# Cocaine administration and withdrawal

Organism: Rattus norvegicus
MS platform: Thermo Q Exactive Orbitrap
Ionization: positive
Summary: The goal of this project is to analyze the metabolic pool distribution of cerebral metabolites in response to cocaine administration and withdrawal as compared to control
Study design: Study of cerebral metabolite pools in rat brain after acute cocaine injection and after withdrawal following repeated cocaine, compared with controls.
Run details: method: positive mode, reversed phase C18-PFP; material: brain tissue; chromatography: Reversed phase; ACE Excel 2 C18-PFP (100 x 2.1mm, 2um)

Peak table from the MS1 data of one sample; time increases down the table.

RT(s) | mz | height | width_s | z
37 | 583.2 | 5.6e4 | 2 | -
37 | 639.4 | 5.5e4 | 3 | -
37 | 516.1 | 5.5e4 | 2 | -
37 | 634.4 | 5.4e4 | 2 | -
37 | 878.1 | 5.4e4 | 4 | -
37 | 737.8 | 5.3e4 | 3 | -
37 | 883.5 | 5.3e4 | 3 | 1
37 | 717.4 | 5.2e4 | 3 | -
37 | 716.5 | 5.1e4 | 4 | -
37 | 823.6 | 5.0e4 | 3 | -
37 | 905.4 | 5.0e4 | 1 | -
37 | 671.6 | 4.9e4 | 4 | -
37 | 662.1 | 4.9e4 | 4 | -
37 | 859.8 | 4.9e4 | 4 | -
37 | 635.7 | 4.9e4 | 5 | -
37 | 609.5 | 4.7e4 | 5 | -
37 | 643.3 | 4.7e4 | 2 | -
37 | 795.1 | 4.7e4 | 3 | 1
37 | 862.8 | 4.7e4 | 4 | 1
37 | 742.5 | 4.7e4 | 3 | 1
37 | 892.1 | 4.7e4 | 4 | 1
37 | 854.8 | 4.6e4 | 4 | -
37 | 783.6 | 4.6e4 | 2 | -
37 | 606.6 | 4.6e4 | 2 | -
37 | 284.1 | 4.6e4 | 3 | -
37 | 673.2 | 4.5e4 | 3 | -
37 | 566.7 | 4.5e4 | 2 | -
37 | 927.4 | 4.5e4 | 3 | -
37 | 963.8 | 4.5e4 | 3 | 1
37 | 651.9 | 4.4e4 | 2 | 1
37 | 598.8 | 4.4e4 | 3 | -
37 | 874.4 | 4.4e4 | 2 | -
37 | 525.9 | 4.4e4 | 4 | -
37 | 999.6 | 4.3e4 | 5 | -
37 | 487.8 | 4.3e4 | 2 | -
37 | 791.5 | 4.3e4 | 4 | 1
37 | 919.8 | 4.3e4 | 3 | -
37 | 539.3 | 4.2e4 | 3 | -
37 | 904.4 | 4.1e4 | 5 | -
37 | 722.5 | 4.1e4 | 3 | -
37 | 946.4 | 4.0e4 | 3 | -
37 | 982.4 | 4.0e4 | 3 | 1
37 | 629.9 | 3.9e4 | 3 | -
37 | 611.6 | 3.8e4 | 2 | -
37 | 568.0 | 3.8e4 | 4 | -
37 | 710.5 | 3.8e4 | 3 | -
37 | 553.1 | 3.7e4 | 2 | -
37 | 788.7 | 3.6e4 | 3 | -
37 | 543.8 | 3.6e4 | 3 | -
37 | 720.3 | 3.6e4 | 4 | -
37 | 790.5 | 3.5e4 | 3 | -
37 | 593.7 | 3.5e4 | 3 | -
37 | 814.9 | 3.5e4 | 3 | -
37 | 776.1 | 3.5e4 | 3 | -
37 | 541.6 | 3.4e4 | 4 | -
37 | 853.0 | 3.4e4 | 3 | 1
37 | 535.8 | 3.4e4 | 5 | -
37 | 975.6 | 3.4e4 | 3 | -
37 | 761.7 | 3.3e4 | 3 | -
37 | 680.1 | 3.3e4 | 4 | -
37 | 828.7 | 3.2e4 | 2 | -
37 | 787.2 | 3.2e4 | 2 | -
37 | 505.7 | 3.2e4 | 3 | -
37 | 642.2 | 3.1e4 | 3 | -
37 | 797.5 | 3.1e4 | 4 | -
37 | 974.0 | 3.1e4 | 5 | -
37 | 585.1 | 3.1e4 | 4 | -
37 | 621.7 | 3.1e4 | 5 | -
37 | 676.5 | 3.0e4 | 3 | -
37 | 703.6 | 3.0e4 | 3 | -
37 | 556.0 | 3.0e4 | 3 | -
37 | 503.0 | 3.0e4 | 4 | -
37 | 603.0 | 2.9e4 | 4 | -
37 | 778.3 | 2.8e4 | 7 | -
37 | 620.6 | 2.8e4 | 4 | -
37 | 529.9 | 2.6e4 | 4 | -
37 | 930.5 | 2.5e4 | 4 | -
37 | 468.0 | 2.2e4 | 3 | -
37 | 575.8 | 2.2e4 | 6 | -
38 | 930.0 | 8.2e4 | 2 | -
38 | 914.3 | 7.4e4 | 2 | 1
38 | 847.1 | 7.3e4 | 2 | -
38 | 990.4 | 7.2e4 | 3 | 1
38 | 813.5 | 6.7e4 | 2 | -
38 | 839.3 | 6.4e4 | 2 | -
38 | 961.6 | 6.4e4 | 3 | -
38 | 835.7 | 6.4e4 | 2 | -
38 | 958.8 | 6.3e4 | 2 | 1
38 | 693.8 | 6.2e4 | 3 | 1
38 | 929.0 | 6.2e4 | 2 | -
38 | 821.7 | 6.1e4 | 3 | 1
38 | 707.0 | 6.1e4 | 2 | 1
38 | 973.6 | 6.0e4 | 3 | -
38 | 870.8 | 5.9e4 | 1 | 1
38 | 773.6 | 5.7e4 | 2 | -
38 | 559.1 | 5.7e4 | 2 | -
38 | 908.1 | 5.6e4 | 3 | 1
38 | 940.6 | 5.5e4 | 3 | 1
38 | 576.8 | 5.4e4 | 2 | -
38 | 966.8 | 5.4e4 | 3 | -
38 | 838.4 | 5.3e4 | 3 | -
38 | 218.1 | 5.3e4 | 2 | -
38 | 936.6 | 5.3e4 | 2 | 1
38 | 843.3 | 5.3e4 | 4 | -
38 | 842.4 | 5.3e4 | 3 | -
38 | 866.8 | 5.2e4 | 2 | 1
38 | 947.9 | 5.1e4 | 3 | -
38 | 963.3 | 5.1e4 | 3 | -
38 | 860.5 | 5.0e4 | 2 | -
38 | 681.7 | 5.0e4 | 4 | -
38 | 893.0 | 4.9e4 | 3 | -
38 | 848.6 | 4.8e4 | 3 | -
38 | 943.1 | 4.7e4 | 3 | -
38 | 701.8 | 4.7e4 | 3 | 1
38 | 853.6 | 4.7e4 | 3 | -
38 | 700.7 | 4.6e4 | 3 | -
38 | 999.1 | 4.6e4 | 3 | -
38 | 899.0 | 4.6e4 | 1 | -
38 | 869.6 | 4.5e4 | 2 | -
38 | 896.7 | 4.5e4 | 3 | -
38 | 680.6 | 4.4e4 | 4 | -
38 | 570.9 | 4.4e4 | 2 | -
38 | 726.7 | 4.4e4 | 3 | -
38 | 807.7 | 4.4e4 | 3 | -
38 | 752.8 | 4.3e4 | 3 | -
38 | 916.4 | 4.3e4 | 2 | -
38 | 920.7 | 4.3e4 | 3 | 1
38 | 917.3 | 4.2e4 | 3 | -
38 | 890.7 | 4.2e4 | 3 | 1
38 | 767.7 | 4.2e4 | 2 | 1
38 | 723.6 | 4.2e4 | 4 | 1
38 | 808.5 | 4.1e4 | 3 | -
38 | 880.5 | 4.1e4 | 3 | 1
38 | 668.7 | 4.1e4 | 4 | -
38 | 834.6 | 4.1e4 | 4 | -
38 | 686.0 | 4.1e4 | 1 | -
38 | 879.7 | 4.1e4 | 3 | -
38 | 658.1 | 4.0e4 | 3 | -
38 | 743.0 | 4.0e4 | 2 | -
38 | 882.5 | 4.0e4 | 5 | -
38 | 811.2 | 4.0e4 | 2 | -
38 | 219.1 | 3.9e4 | 3 | -
38 | 690.8 | 3.9e4 | 4 | -
38 | 552.1 | 3.9e4 | 3 | -
38 | 756.9 | 3.9e4 | 3 | -
38 | 606.9 | 3.9e4 | 4 | -
38 | 818.6 | 3.8e4 | 3 | -
38 | 557.7 | 3.8e4 | 2 | -
38 | 685.4 | 3.8e4 | 3 | -
38 | 548.7 | 3.8e4 | 3 | -
38 | 561.1 | 3.8e4 | 4 | -
38 | 538.7 | 3.6e4 | 4 | -
38 | 712.6 | 3.5e4 | 4 | -
38 | 753.8 | 3.5e4 | 3 | -
38 | 670.6 | 3.5e4 | 3 | -
38 | 799.7 | 3.4e4 | 4 | -
38 | 873.3 | 3.4e4 | 4 | -
38 | 655.9 | 3.4e4 | 5 | -
38 | 536.9 | 3.4e4 | 4 | -
38 | 855.4 | 3.2e4 | 3 | -
38 | 523.0 | 3.1e4 | 3 | -
38 | 977.0 | 3.1e4 | 5 | -
38 | 739.7 | 3.1e4 | 4 | -
38 | 846.2 | 3.1e4 | 3 | -
38 | 608.8 | 3.0e4 | 8 | -
38 | 529.3 | 3.0e4 | 3 | -
38 | 802.8 | 3.0e4 | 3 | -
38 | 796.6 | 3.0e4 | 4 | -
38 | 550.9 | 2.9e4 | 3 | -
38 | 618.1 | 2.9e4 | 3 | -
38 | 926.8 | 2.9e4 | 4 | -
38 | 544.8 | 2.9e4 | 3 | -
38 | 638.8 | 2.9e4 | 5 | -
38 | 862.0 | 2.9e4 | 3 | -
38 | 792.9 | 2.8e4 | 5 | -
38 | 955.0 | 2.8e4 | 2 | -
38 | 657.0 | 2.6e4 | 4 | -
38 | 503.9 | 2.6e4 | 5 | -
38 | 470.8 | 2.6e4 | 2 | -
38 | 709.8 | 2.5e4 | 5 | -
38 | 660.9 | 2.5e4 | 5 | -
38 | 828.2 | 2.2e4 | 3 | -
38 | 238.1 | 9.8e4 | 1 | -
38 | 254.1 | 8.1e4 | 3 | -
38 | 315.8 | 7.7e4 | 1 | -
38 | 224.2 | 7.1e4 | 1 | -
38 | 988.9 | 6.1e4 | 2 | 1
38 | 681.1 | 6.0e4 | 2 | -
38 | 816.4 | 5.8e4 | 3 | 1
38 | 318.3 | 5.6e4 | 2 | -
38 | 948.8 | 5.0e4 | 2 | -
38 | 858.9 | 4.9e4 | 4 | -
38 | 894.1 | 4.9e4 | 3 | -
38 | 645.5 | 4.9e4 | 2 | -
38 | 203.1 | 4.7e4 | 2 | -
38 | 939.9 | 4.7e4 | 5 | -
38 | 581.9 | 4.6e4 | 4 | -
38 | 993.2 | 4.5e4 | 3 | -
38 | 727.6 | 4.4e4 | 3 | -
38 | 628.8 | 4.3e4 | 4 | -
